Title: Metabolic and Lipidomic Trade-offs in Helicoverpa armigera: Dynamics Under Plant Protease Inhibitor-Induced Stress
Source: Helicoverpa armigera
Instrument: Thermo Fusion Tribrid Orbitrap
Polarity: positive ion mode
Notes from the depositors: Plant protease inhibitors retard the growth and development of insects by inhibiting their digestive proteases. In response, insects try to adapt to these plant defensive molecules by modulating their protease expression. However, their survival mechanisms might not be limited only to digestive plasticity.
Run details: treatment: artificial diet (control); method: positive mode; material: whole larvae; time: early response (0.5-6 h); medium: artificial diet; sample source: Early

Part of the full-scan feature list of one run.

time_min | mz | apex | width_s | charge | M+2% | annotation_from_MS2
0.60 | 258.108 | 8.5e6 | 9 | 1 | - |
0.66 | 277.103 | 4.9e6 | 9 | 1 | 7 |
0.66 | 296.064 | 4.5e6 | 11 | 1 | 8 |
0.69 | 285.098 | 1.6e6 | 11 | 1 | 8 |
0.84 | 552.326 | 2.7e6 | 11 | 1 | 3 |
0.87 | 290.267 | 2.0e6 | 11 | 1 | - |
0.87 | 367.186 | 1.9e6 | 13 | 1 | 8 |
0.87 | 365.170 | 1.6e6 | 11 | 1 | 7 |
0.87 | 443.309 | 1.6e6 | 13 | 1 | 4 |
0.87 | 348.272 | 1.5e6 | 11 | 1 | 3 |
0.87 | 550.311 | 1.1e6 | 13 | 1 | - | C26H49NO9P+
0.90 | 358.225 | 1.1e6 | 9 | 1 | - |
0.93 | 425.133 | 8.2e6 | 9 | 1 | 8 |
0.93 | 369.201 | 4.6e6 | 13 | 1 | 6 |
0.93 | 425.298 | 3.8e6 | 9 | 1 | 3 | C23H41N2O5+
0.93 | 443.230 | 1.9e6 | 9 | 1 | 6 |
0.96 | 387.178 | 7.8e6 | 11 | 1 | 3 |
0.96 | 353.227 | 2.0e6 | 13 | 1 | 2 |
0.96 | 404.204 | 1.9e6 | 11 | 1 | - | C22H30NO6+
0.96 | 313.235 | 1.6e6 | 13 | 1 | - | C18H33O4+
0.99 | 295.225 | 2.7e6 | 18 | 1 | 2 | C18H31O3+
1.02 | 536.331 | 6.1e6 | 11 | 1 | 5 |
1.02 | 534.316 | 5.5e6 | 11 | 1 | - |
1.02 | 425.227 | 1.7e6 | 16 | 1 | 6 |
1.02 | 518.321 | 1.2e6 | 11 | 1 | 5 |
1.05 | 393.283 | 3.8e6 | 9 | 1 | 2 |
1.05 | 376.257 | 2.2e6 | 9 | 1 | 3 |
1.08 | 274.272 | 2.2e8 | 7 | 1 | 1 |
1.08 | 318.298 | 1.6e7 | 11 | 1 | 2 |
1.11 | 415.209 | 1.1e6 | 13 | 1 | - |
1.14 | 274.264 | 1.5e6 | 11 | 1 | - |
1.14 | 274.281 | 1.2e6 | 11 | - | - |
1.14 | 274.265 | 1.2e6 | 11 | 1 | - |
1.26 | 387.191 | 1.1e6 | 11 | 1 | - |
1.29 | 425.298 | 5.1e6 | 11 | 1 | 3 |
1.29 | 272.257 | 3.4e6 | 11 | 1 | - | C16H34NO2+
1.29 | 407.288 | 1.9e6 | 11 | 1 | 5 | FA 18:3 amide of glutamine, C23H38N2O4 [M+H]+
1.29 | 290.267 | 1.5e6 | 11 | 1 | - |
1.29 | 447.280 | 1.3e6 | 13 | 1 | 5 |
1.29 | 595.284 | 1.2e6 | 13 | 1 | 7 |
1.32 | 288.288 | 1.1e7 | 16 | 1 | 1 |
1.32 | 520.264 | 2.5e6 | 14 | 1 | 4 | C24H43NO9P+
1.32 | 277.214 | 1.5e6 | 22 | 1 | 2 |
1.35 | 337.233 | 8.5e6 | 13 | 1 | 2 |
1.35 | 297.240 | 3.6e6 | 11 | 1 | 2 | C18H33O3+
1.35 | 279.230 | 3.5e6 | 13 | 1 | 1 |
1.35 | 351.191 | 2.9e6 | 16 | 1 | 7 |
1.35 | 353.206 | 2.5e6 | 11 | 1 | 7 |
1.35 | 315.251 | 1.2e6 | 13 | 1 | - | C18H35O4+
1.38 | 335.217 | 4.2e6 | 16 | 1 | 1 |
1.38 | 313.235 | 1.6e6 | 11 | 1 | 2 | C18H33O4+
1.38 | 392.252 | 1.5e6 | 11 | - | - | C21H34N3O4+
1.44 | 330.262 | 1.1e6 | 22 | 1 | - | C18H36NO4+
1.53 | 492.305 | 1.4e6 | 14 | 1 | 4 |
1.56 | 351.251 | 1.2e6 | 18 | 1 | 2 | C21H35O4+
1.59 | 346.329 | 6.1e6 | 11 | 1 | 2 |
1.59 | 391.243 | 1.2e6 | 14 | 1 | - |
1.62 | 302.303 | 9.0e7 | 13 | 1 | 2 |
1.62 | 427.314 | 1.6e6 | 13 | 1 | 3 |
1.65 | 597.300 | 4.1e6 | 16 | 1 | 6 |
1.65 | 337.271 | 2.8e6 | 16 | 1 | 3 |
1.68 | 542.321 | 2.4e6 | 13 | 1 | 5 |
1.71 | 518.321 | 1.4e8 | 13 | 1 | 5 |
1.71 | 476.274 | 3.0e7 | 13 | 1 | 4 | LPE 18:3, C23H42NO7P [M+H]+
1.71 | 522.279 | 1.8e7 | 16 | 1 | 4 |
1.71 | 540.303 | 1.4e7 | 16 | 1 | 5 |
1.71 | 556.277 | 4.0e6 | 14 | 1 | 5 |
1.71 | 498.256 | 1.6e6 | 16 | 1 | - | C23H42NO7P [M+Na]+
1.71 | 335.256 | 1.4e6 | 11 | 1 | - |
1.71 | 993.588 | 1.3e6 | 9 | 1 | 17 |
1.71 | 854.547 | 1.2e6 | 9 | 1 | - |
1.71 | 478.290 | 1.2e6 | 13 | 1 | 4 |
1.74 | 579.289 | 1.8e6 | 20 | 1 | 7 |
1.77 | 258.278 | 2.7e6 | 13 | 1 | 2 |
1.77 | 856.563 | 1.5e6 | 11 | 1 | 14 |
1.80 | 478.319 | 6.3e6 | 11 | 1 | 6 |
1.80 | 468.306 | 6.3e6 | 11 | 1 | 4 | C22H47NO7P+
1.80 | 407.288 | 2.3e6 | 13 | 1 | 3 | FA 18:3 amide of glutamine, C23H38N2O4 [M+H]+
1.83 | 316.319 | 3.8e6 | 26 | 1 | 2 | C19H42NO2+
1.83 | 506.321 | 1.3e6 | 13 | 1 | 4 | LPC 17:2, C25H48NO7P [M+H]+
1.86 | 357.273 | 3.4e6 | 13 | 1 | 2 | Gln-C14:0, C19H36N2O4 [M+H]+
1.95 | 393.259 | 2.5e6 | 16 | 1 | 3 |
1.95 | 409.232 | 1.1e6 | 15 | 1 | 7 |
1.95 | 300.288 | 1.1e6 | 13 | 1 | - |
1.98 | 494.321 | 9.0e6 | 16 | 1 | 4 |
1.98 | 353.266 | 1.5e6 | 18 | 1 | 2 | C21H37O4+
2.04 | 301.139 | 1.1e6 | 13 | 1 | - |
2.07 | 349.233 | 2.2e6 | 18 | 1 | 2 |
2.10 | 277.214 | 2.9e6 | 16 | 1 | - | C18H29O2+
2.10 | 317.207 | 2.3e6 | 13 | 1 | 2 |
2.10 | 295.225 | 1.7e6 | 16 | 1 | - | C18H31O3+
2.13 | 351.248 | 3.3e6 | 11 | 1 | 2 |
2.13 | 485.287 | 1.9e6 | 11 | 1 | - | C29H41O6+
2.13 | 502.313 | 1.3e6 | 9 | 1 | 6 | C29H44NO6+
2.20 | 558.292 | 7.3e6 | 9 | 1 | - |
2.20 | 836.536 | 3.3e6 | 7 | 1 | - |
2.20 | 838.552 | 1.7e6 | 5 | - | - |
2.20 | 610.305 | 1.4e6 | 7 | - | - |
2.20 | 383.288 | 1.2e6 | 15 | 1 | - | C21H39N2O4+
2.20 | 293.209 | 1.2e6 | 11 | 1 | - | C18H29O3+
2.23 | 542.318 | 3.7e7 | 9 | 1 | 5 | C26H50NO7P [M+Na]+
2.23 | 1061.648 | 9.7e6 | 11 | 1 | 21 | C52H100N2NaO14P2+
2.23 | 520.360 | 4.3e6 | 19 | 1 | - |
2.23 | 801.983 | 2.1e6 | 7 | 2 | - |
2.23 | 482.321 | 1.9e6 | 16 | 1 | - |
2.23 | 520.373 | 1.6e6 | 12 | - | - |
2.25 | 520.337 | 8.3e8 | 19 | 1 | 5 |
2.25 | 1019.601 | 2.9e6 | 25 | - | - |
2.25 | 502.326 | 2.1e6 | 14 | 1 | - |
2.25 | 521.316 | 1.8e6 | 21 | - | - |
2.25 | 1050.652 | 1.2e6 | 11 | 2 | - |
2.28 | 1039.666 | 4.2e7 | 11 | 1 | 21 |
2.28 | 997.619 | 1.8e7 | 12 | 1 | 20 |
2.28 | 521.329 | 3.2e6 | 19 | - | - |
2.28 | 520.301 | 1.0e6 | 16 | - | - |
2.31 | 478.290 | 9.6e7 | 21 | 1 | 4 |
2.31 | 955.573 | 4.6e6 | 14 | 1 | 16 |
2.31 | 337.271 | 3.9e6 | 16 | 1 | 4 |
2.34 | 500.272 | 2.1e6 | 32 | 1 | - |
2.34 | 1020.604 | 1.6e6 | 26 | 1 | - |
2.40 | 524.294 | 3.8e6 | 25 | 1 | 5 | C24H46NO9P [M+H]+
2.43 | 424.339 | 6.4e6 | 14 | 1 | 5 | C25H46NO4+
2.46 | 409.303 | 3.3e7 | 14 | 1 | 3 | C23H41N2O4+
2.46 | 504.321 | 6.1e6 | 23 | 1 | 5 |
2.46 | 950.615 | 2.5e6 | 14 | 1 | 20 |
2.46 | 487.294 | 1.1e6 | 25 | - | - |
2.49 | 431.285 | 4.3e6 | 18 | 1 | 4 | C23H40N2NaO4+
2.55 | 508.336 | 1.6e6 | 12 | 1 | - |
2.64 | 374.360 | 5.1e6 | 13 | 1 | 3 | C22H48NO3+
2.70 | 330.335 | 6.6e7 | 16 | 1 | 2 | C20H44NO2+
2.93 | 286.308 | 2.4e6 | 16 | 1 | 2 |
2.93 | 814.552 | 1.4e6 | 9 | 1 | 12 |
2.96 | 496.337 | 7.2e7 | 12 | 1 | 4 | C24H51NO7P+
2.96 | 518.319 | 9.5e6 | 14 | 1 | - |
2.96 | 534.292 | 1.2e6 | 12 | 1 | 7 |
3.05 | 356.350 | 7.4e6 | 27 | 1 | 3 |
3.17 | 400.339 | 4.4e6 | 14 | 1 | 3 | C23H46NO4+
3.20 | 385.303 | 6.1e6 | 16 | 1 | 3 | Gln-C16:0, C21H40N2O4 [M+H]+
3.20 | 407.285 | 1.2e6 | 16 | 1 | - |
3.26 | 560.308 | 3.1e6 | 21 | 1 | 7 |
3.26 | 612.321 | 1.3e6 | 30 | 1 | - |
3.29 | 522.352 | 2.9e8 | 16 | 1 | 5 | C26H53NO7P+
3.29 | 544.334 | 2.6e7 | 23 | 1 | 5 | C26H52NO7P [M+Na]+
3.29 | 1065.679 | 5.7e6 | 14 | 1 | 17 |
3.29 | 805.006 | 1.4e6 | 14 | 2 | - |
3.32 | 1043.697 | 6.7e6 | 11 | 1 | 18 | C52H105N2O14P2+
3.32 | 522.334 | 2.6e6 | 13 | 1 | - |
3.32 | 522.330 | 1.9e6 | 16 | 1 | - |
3.32 | 454.290 | 1.3e6 | 16 | 1 | - | LPE 16:0, C21H44NO7P [M+H]+
3.32 | 1017.682 | 1.2e6 | 13 | 1 | 20 |
3.35 | 480.305 | 2.5e7 | 14 | 1 | 4 | C23H47NO7P+
3.35 | 522.343 | 4.4e6 | 20 | - | - |
3.35 | 1001.650 | 2.9e6 | 11 | 1 | 18 |
3.35 | 339.287 | 1.3e6 | 16 | 1 | - | C21H39O3+
3.35 | 1023.632 | 1.3e6 | 13 | 1 | 18 |
3.41 | 502.288 | 1.6e6 | 28 | 1 | - | C23H46NNaO7P+
3.50 | 426.355 | 1.1e7 | 14 | 1 | 4 | CAR 18:1, C25H47NO4 [M+H]+
3.53 | 309.240 | 4.9e6 | 19 | 1 | - |
3.53 | 277.214 | 1.5e6 | 19 | 1 | - | C18H29O2+
3.53 | 331.222 | 1.4e6 | 19 | 1 | 2 |
3.56 | 411.319 | 7.3e6 | 16 | 1 | 3 | C23H43N2O4+
3.56 | 433.301 | 1.4e6 | 14 | 1 | 4 |
3.62 | 1028.613 | 2.1e6 | 12 | 1 | 26 |
3.65 | 485.287 | 2.1e7 | 16 | 1 | 6 | C29H41O6+
3.65 | 502.313 | 1.8e7 | 14 | 1 | 8 | C29H44NO6+
3.65 | 523.242 | 6.0e6 | 21 | 1 | 6 |
3.65 | 1006.632 | 2.3e6 | 12 | 1 | 22 |
3.68 | 548.367 | 1.9e6 | 14 | 1 | 7 |
3.68 | 337.199 | 1.1e6 | 16 | 1 | - | C19H29O5+
3.71 | 507.268 | 1.1e7 | 18 | 1 | 6 |
3.71 | 530.344 | 3.1e6 | 20 | 1 | 8 |
3.71 | 529.324 | 1.8e6 | 21 | 1 | 6 |
3.82 | 510.352 | 2.1e6 | 16 | 1 | 5 |
3.94 | 480.334 | 1.4e6 | 12 | 1 | 6 |
4.36 | 402.391 | 2.7e6 | 15 | 1 | 3 | C24H52NO3+
4.36 | 377.264 | 1.5e6 | 27 | 1 | - |
4.42 | 358.366 | 4.5e7 | 15 | 1 | 3 | C22H48NO2+
4.66 | 293.245 | 1.0e6 | 14 | 1 | 2 | C19H33O2+
4.69 | 311.256 | 4.0e6 | 14 | 1 | 2 | C19H35O3+
4.69 | 279.230 | 1.4e6 | 14 | 1 | 1 | C18H31O2+
4.75 | 314.340 | 1.2e6 | 14 | 1 | 2 |
4.81 | 315.251 | 1.9e7 | 14 | 1 | 1 | Dibutyl sebacate, C18H34O4 [M+H]+
4.81 | 337.233 | 9.9e6 | 13 | 1 | 2 |
4.81 | 259.189 | 2.1e6 | 14 | 1 | - |
4.81 | 353.206 | 1.0e6 | 13 | 1 | 7 |
4.96 | 679.414 | 2.2e6 | 16 | 1 | 9 |
4.99 | 654.328 | 7.2e6 | 14 | 1 | 7 |
4.99 | 428.370 | 5.4e6 | 18 | 1 | 4 |
4.99 | 674.459 | 2.7e6 | 16 | 1 | 9 |
4.99 | 659.283 | 2.0e6 | 15 | 1 | 8 |
4.99 | 637.302 | 1.7e6 | 13 | 1 | 7 |
5.05 | 427.300 | 5.2e6 | 13 | 1 | 3 |
5.17 | 546.350 | 1.0e6 | 22 | 1 | 4 | C26H54NNaO7P+
5.21 | 524.368 | 5.9e6 | 16 | 1 | 5 | C26H55NO7P+
5.27 | 601.367 | 1.3e6 | 13 | 1 | 8 |
5.27 | 596.412 | 1.2e6 | 15 | 1 | 8 |
5.36 | 563.345 | 1.2e6 | 14 | 1 | 5 |
5.54 | 428.407 | 2.3e6 | 13 | 1 | 4 |
5.63 | 353.264 | 2.9e6 | 15 | 1 | 2 |
5.69 | 313.272 | 1.0e6 | 16 | 1 | - |
5.75 | 532.396 | 6.4e6 | 13 | 1 | 7 | C32H54NO5+
5.75 | 537.352 | 4.4e6 | 15 | 1 | 7 |
5.75 | 437.339 | 4.2e6 | 15 | 1 | 5 |
5.75 | 455.349 | 3.5e6 | 13 | 1 | 6 |
5.90 | 523.372 | 2.0e7 | 11 | 1 | 6 |
5.90 | 539.346 | 2.7e6 | 11 | 1 | 5 |
5.90 | 640.474 | 2.4e6 | 22 | 1 | 8 |
5.90 | 545.428 | 1.8e6 | 11 | 1 | 8 |
5.93 | 423.359 | 3.0e7 | 13 | 1 | 5 |
5.93 | 441.370 | 1.0e7 | 13 | 1 | 6 | C30H49O2+
5.93 | 405.349 | 6.3e6 | 13 | 1 | 5 |
5.93 | 518.417 | 4.3e6 | 13 | 1 | 7 | C32H56NO4+
5.93 | 501.391 | 2.5e6 | 13 | 1 | 5 | C32H53O4+
5.93 | 624.480 | 1.9e6 | 29 | 1 | 5 |
5.96 | 546.448 | 1.0e6 | 24 | 1 | - |
6.39 | 516.402 | 1.5e6 | 13 | 1 | 5 | C32H54NO4+
6.42 | 521.357 | 2.3e6 | 13 | 1 | - |
6.81 | 456.402 | 1.7e6 | 17 | 1 | 4 | C27H54NO4+
6.88 | 455.331 | 5.9e6 | 11 | 1 | 4 |
6.88 | 814.554 | 2.4e6 | 37 | 1 | - |
6.88 | 527.333 | 1.3e6 | 30 | 1 | 8 |
6.88 | 812.539 | 1.2e6 | 37 | 1 | - |
6.88 | 608.485 | 1.1e6 | 24 | 1 | 7 |
6.88 | 613.440 | 1.1e6 | 26 | 1 | - |
6.88 | 836.536 | 1.0e6 | 13 | 1 | - |
7.09 | 338.339 | 1.5e6 | 52 | 1 | 3 | C22H44NO+
7.12 | 816.570 | 3.8e6 | 26 | 1 | - |
7.12 | 838.552 | 1.8e6 | 13 | 1 | 13 |
7.19 | 434.360 | 2.9e7 | 13 | 1 | 4 | C27H48NO3+
7.19 | 357.313 | 1.3e7 | 13 | 1 | 3 | C25H41O+
7.19 | 439.315 | 5.2e6 | 13 | 1 | 5 | C27H44NaO3+
7.19 | 339.302 | 4.0e6 | 13 | 1 | 3 |
7.19 | 455.289 | 1.0e6 | 11 | 1 | 7 |
7.22 | 456.438 | 1.0e7 | 15 | 1 | 4 |
7.25 | 796.544 | 1.3e6 | 18 | 1 | - | C44H78NO9P [M+H]+
7.34 | 381.295 | 3.7e6 | 13 | 1 | 2 |
7.49 | 703.521 | 1.0e6 | 13 | 1 | - |
7.71 | 413.263 | 1.6e6 | 31 | 1 | 3 |
7.74 | 391.282 | 2.9e6 | 15 | 1 | 3 |
7.77 | 546.342 | 1.0e6 | 13 | 1 | 4 | C28H52NO7S+
7.86 | 814.554 | 1.5e6 | 20 | 1 | - |
7.95 | 796.544 | 3.3e6 | 26 | 1 | - | C44H78NO9P [M+H]+
7.98 | 798.559 | 4.7e6 | 22 | 1 | - | C44H81NO9P+
8.44 | 671.482 | 2.6e6 | 20 | 1 | - |
8.47 | 484.469 | 2.9e7 | 18 | 1 | 5 | C30H62NO3+
8.47 | 615.456 | 3.1e6 | 11 | 1 | - | C36H64NaO6+
8.50 | 666.527 | 4.7e6 | 13 | 1 | - |
8.50 | 632.391 | 2.4e6 | 13 | 1 | 12 |
8.50 | 610.500 | 2.1e6 | 17 | 1 | - |
8.50 | 617.472 | 1.3e6 | 7 | 1 | 9 |
8.50 | 615.364 | 1.2e6 | 13 | 1 | 10 |
8.59 | 675.672 | 1.2e7 | 11 | 1 | 12 | C44H87N2O2+
8.59 | 338.339 | 8.6e6 | 13 | 1 | 3 | C22H44NO+
8.59 | 774.560 | 1.4e6 | 23 | 1 | 14 |
8.62 | 934.635 | 8.0e6 | 9 | 1 | 20 |
8.62 | 939.590 | 2.0e6 | 11 | 1 | 22 |
8.62 | 816.570 | 1.2e6 | 21 | 1 | - |
8.65 | 772.544 | 1.2e6 | 17 | 1 | - |
8.65 | 707.553 | 1.0e6 | 28 | 1 | 12 |
8.71 | 431.176 | 8.5e6 | 13 | 1 | 4 |
8.71 | 673.498 | 3.1e6 | 23 | 1 | 9 |
8.74 | 800.575 | 3.5e6 | 23 | 1 | 13 |
8.77 | 798.559 | 6.3e6 | 21 | 1 | - | C44H81NO9P+
8.94 | 381.370 | 3.1e6 | 13 | 1 | 4 |
8.97 | 687.527 | 9.5e6 | 11 | 1 | 9 |
8.97 | 709.508 | 1.4e6 | 13 | 1 | 14 |
9.03 | 668.542 | 1.5e6 | 39 | - | - |
9.06 | 612.516 | 1.8e6 | 22 | 1 | 7 |
9.18 | 736.487 | 1.3e6 | 13 | 1 | 12 | PE 36:6, C41H70NO8P [M+H]+
9.18 | 647.482 | 1.1e6 | 39 | - | - |
9.24 | 502.423 | 1.4e7 | 13 | 1 | 6 | C32H56NO3+
9.24 | 507.378 | 4.5e6 | 13 | 1 | 6 |
9.24 | 425.375 | 1.6e6 | 13 | 1 | 6 |
9.28 | 778.534 | 8.4e6 | 17 | 1 | 13 | C44H76NO8P [M+H]+
9.28 | 645.466 | 1.0e6 | 30 | 1 | - |
9.34 | 671.482 | 1.4e6 | 19 | 1 | - |
9.34 | 649.498 | 1.0e6 | 19 | 1 | 8 |
9.40 | 800.575 | 5.8e6 | 24 | 1 | - |
9.40 | 675.513 | 3.1e6 | 26 | 1 | 11 |
9.40 | 556.527 | 1.7e6 | 13 | 1 | 7 |
9.40 | 876.555 | 1.2e6 | 22 | 1 | 13 | PI 36:4, C45H79O13P [M+NH4]+
9.40 | 670.558 | 1.0e6 | 28 | 1 | 10 |
9.43 | 559.469 | 1.7e6 | 32 | 1 | 9 | C36H63O4+
9.43 | 774.560 | 1.5e6 | 26 | 1 | - |
9.46 | 655.487 | 2.4e6 | 17 | 1 | 10 |
9.49 | 673.524 | 3.8e6 | 17 | 1 | - | C37H73N2O6P [M+H]+
9.49 | 599.461 | 2.1e6 | 32 | 1 | 8 |
9.49 | 577.479 | 1.2e6 | 21 | 1 | 6 |
9.62 | 653.471 | 3.3e6 | 19 | 1 | - |
9.62 | 728.518 | 2.7e6 | 19 | 1 | 12 | C40H75NO8P+
9.65 | 663.526 | 4.1e6 | 15 | 1 | 10 | C39H71N2O6+
9.65 | 648.516 | 1.7e6 | 15 | 1 | - |
9.65 | 631.489 | 1.3e6 | 24 | 1 | - |
9.68 | 512.501 | 1.3e8 | 13 | 1 | 6 | C32H66NO3+
9.68 | 689.542 | 7.8e6 | 17 | 1 | 9 |
9.74 | 657.503 | 1.5e6 | 11 | 1 | - |
9.77 | 754.533 | 1.6e7 | 17 | 1 | 11 |
9.77 | 804.549 | 8.5e6 | 11 | 1 | 14 |
9.77 | 711.524 | 2.0e6 | 15 | 1 | 12 | C41H72N2NaO6+
9.77 | 776.515 | 1.8e6 | 11 | 1 | - |
9.77 | 826.531 | 1.1e6 | 11 | 1 | 10 | C46H78NO8P [M+Na]+
9.80 | 597.445 | 2.8e6 | 15 | 1 | - |
9.80 | 782.465 | 1.3e6 | 9 | 1 | - |
9.84 | 738.502 | 5.4e7 | 13 | 1 | 11 | C41H73NO8P+
9.84 | 431.349 | 7.5e6 | 16 | 1 | 7 |
9.84 | 575.463 | 4.9e6 | 13 | 1 | 5 |
9.84 | 760.484 | 4.1e6 | 13 | 1 | 8 | C41H72NNaO8P+
9.84 | 633.492 | 2.1e6 | 15 | 1 | 10 |
9.84 | 447.344 | 1.1e6 | 22 | 1 | - |
9.87 | 592.490 | 8.4e6 | 16 | 1 | - |
9.90 | 780.549 | 4.2e8 | 13 | 1 | 13 |
9.90 | 802.530 | 3.4e7 | 13 | 1 | - | C44H78NO8P [M+Na]+
9.90 | 852.554 | 3.4e6 | 9 | 1 | 12 | C43H79O13P [M+NH4]+
9.90 | 870.517 | 2.9e6 | 14 | 1 | 12 |
9.90 | 781.509 | 1.4e6 | 13 | 1 | - |
9.90 | 818.505 | 1.3e6 | 13 | 1 | 17 | C44H78KNO8P+
9.93 | 675.539 | 3.2e7 | 13 | 1 | 8 | C37H75N2O6P [M+H]+
9.93 | 697.521 | 3.1e6 | 13 | 1 | 9 | C37H75N2NaO6P+
9.93 | 803.032 | 2.0e6 | 11 | 1 | - |
9.99 | 409.401 | 2.1e6 | 16 | 1 | 7 | C27H53O2+
9.99 | 591.495 | 1.1e6 | 16 | - | - |
9.99 | 584.558 | 1.1e6 | 15 | 1 | - |
10.08 | 535.469 | 1.4e6 | 27 | 1 | 9 | C34H63O4+
10.08 | 607.489 | 1.3e6 | 19 | - | - |
10.08 | 617.511 | 1.0e6 | 15 | 1 | 11 |
10.11 | 764.539 | 3.3e6 | 17 | 1 | 12 | C40H75O10P [M+NH4]+
10.11 | 687.539 | 1.4e6 | 23 | 1 | - | C38H75N2O6P [M+H]+
10.11 | 553.479 | 1.3e6 | 15 | 1 | - |
10.14 | 717.550 | 3.6e6 | 19 | 1 | 10 |
10.14 | 688.487 | 1.5e6 | 17 | 1 | 10 |
10.14 | 562.488 | 1.5e6 | 26 | - | - |
10.14 | 615.495 | 1.4e6 | 15 | 1 | - |
10.17 | 650.532 | 1.3e7 | 15 | 1 | 7 | C39H68O6 [M+NH4]+
10.17 | 655.487 | 8.6e6 | 17 | 1 | 5 |
10.17 | 596.521 | 4.1e6 | 19 | - | - | C36H70NO5+
10.17 | 579.495 | 3.4e6 | 19 | 1 | 7 | C36H67O5+
10.17 | 878.570 | 3.3e6 | 26 | 1 | 15 | PI 36:3, C45H81O13P [M+NH4]+
10.20 | 768.549 | 5.2e6 | 19 | 1 | 12 |
10.20 | 601.477 | 3.7e6 | 17 | 1 | 8 |
10.20 | 786.523 | 2.1e6 | 19 | 1 | - | C42H76NO10P [M+H]+
10.20 | 691.560 | 1.3e6 | 36 | - | - |
10.20 | 629.471 | 1.2e6 | 21 | 1 | - |
10.23 | 743.537 | 2.7e6 | 13 | 1 | - |
10.23 | 633.505 | 1.7e6 | 21 | 1 | - |
10.30 | 730.534 | 3.9e7 | 15 | 1 | 11 | C40H77NO8P+
10.30 | 752.516 | 3.6e6 | 10 | 1 | - | C40H76NO8P [M+Na]+
10.33 | 778.531 | 4.0e6 | 10 | 1 | - |
10.33 | 561.484 | 3.8e6 | 25 | - | - | C36H65O4+
10.37 | 762.500 | 7.8e6 | 11 | 1 | - | C41H74NO8P [M+Na]+
10.37 | 568.492 | 3.4e6 | 25 | 1 | - |
10.37 | 736.485 | 2.5e6 | 8 | 1 | - | C39H72NO8P [M+Na]+
10.37 | 677.555 | 1.8e6 | 12 | 1 | - |
10.37 | 802.591 | 1.7e6 | 13 | 1 | - |
10.37 | 764.517 | 1.1e6 | 10 | 1 | - |
10.40 | 740.519 | 2.4e8 | 13 | 1 | 11 | PE 36:4, C41H74NO8P [M+H]+
10.40 | 756.552 | 8.3e7 | 27 | 1 | 12 |
10.40 | 714.502 | 7.8e7 | 9 | 1 | 10 | C39H73NO8P+
10.40 | 806.565 | 5.1e6 | 7 | 1 | - | C46H80NO8P [M+H]+
10.40 | 659.507 | 2.7e6 | 11 | 1 | - |
10.40 | 832.579 | 1.3e6 | 9 | - | - | C48H82NO8P [M+H]+
10.43 | 689.557 | 6.3e6 | 16 | 1 | - |
10.43 | 551.464 | 3.5e6 | 16 | 1 | - |
10.43 | 599.500 | 1.8e6 | 7 | 1 | - |
10.45 | 782.530 | 2.3e7 | 17 | 1 | - |
10.45 | 782.514 | 4.9e6 | 17 | - | - |
10.45 | 202.077 | 1.3e6 | 16 | - | - |
10.51 | 782.551 | 2.2e7 | 19 | - | - |
10.51 | 793.558 | 2.7e6 | 28 | - | - |
10.54 | 782.569 | 1.6e9 | 24 | 1 | 13 |
10.54 | 786.580 | 6.2e6 | 21 | 1 | - |
10.54 | 719.570 | 3.0e6 | 19 | 1 | - | C39H79N2O7P [M+H]+
10.54 | 577.481 | 2.8e6 | 21 | 1 | - |
10.54 | 570.510 | 1.4e6 | 23 | 1 | - | C34H68NO5+
10.57 | 701.559 | 2.7e7 | 19 | 1 | 10 | C39H77N2O6P [M+H]+
10.57 | 702.507 | 1.9e6 | 14 | 1 | - | C38H73NO8P+
10.57 | 782.491 | 1.2e6 | 21 | - | - |
10.57 | 776.121 | 1.1e6 | 16 | - | - |
10.57 | 789.101 | 1.0e6 | 14 | - | - |
10.60 | 782.538 | 1.8e7 | 9 | 1 | 8 |
10.60 | 596.526 | 4.1e6 | 19 | 1 | - | C36H70NO5+
10.60 | 794.060 | 2.5e6 | 26 | 2 | - |
10.60 | 1184.340 | 2.2e6 | 19 | 2 | - |
10.66 | 782.626 | 3.2e6 | 24 | - | - |
10.66 | 731.572 | 1.3e6 | 23 | - | - |
10.68 | 864.567 | 1.3e6 | 16 | 1 | - |
10.71 | 626.536 | 4.0e6 | 17 | 1 | 10 | C37H72NO6+
10.74 | 796.593 | 1.8e6 | 14 | 1 | - |
10.77 | 744.554 | 2.9e7 | 16 | 1 | 13 | C41H78NO8P [M+H]+
10.77 | 661.528 | 1.7e7 | 14 | 1 | 8 | C36H74N2O6P+
10.77 | 880.591 | 9.7e6 | 19 | 1 | 15 | PI 36:2, C45H83O13P [M+NH4]+
10.77 | 652.551 | 9.4e6 | 19 | 1 | 10 | C39H70O6 [M+NH4]+
10.77 | 728.523 | 3.9e6 | 12 | 1 | - |
10.77 | 805.054 | 2.9e6 | 19 | 1 | - |
10.77 | 690.508 | 2.4e6 | 14 | - | - |
10.77 | 820.527 | 1.6e6 | 21 | 1 | - |
10.77 | 510.488 | 1.5e6 | 10 | 1 | - |
10.77 | 1194.819 | 1.4e6 | 14 | 1 | - |
10.77 | 603.535 | 1.3e6 | 19 | 1 | - |
10.77 | 612.593 | 1.1e6 | 12 | 1 | - |
10.80 | 804.552 | 4.0e7 | 23 | 1 | 12 |
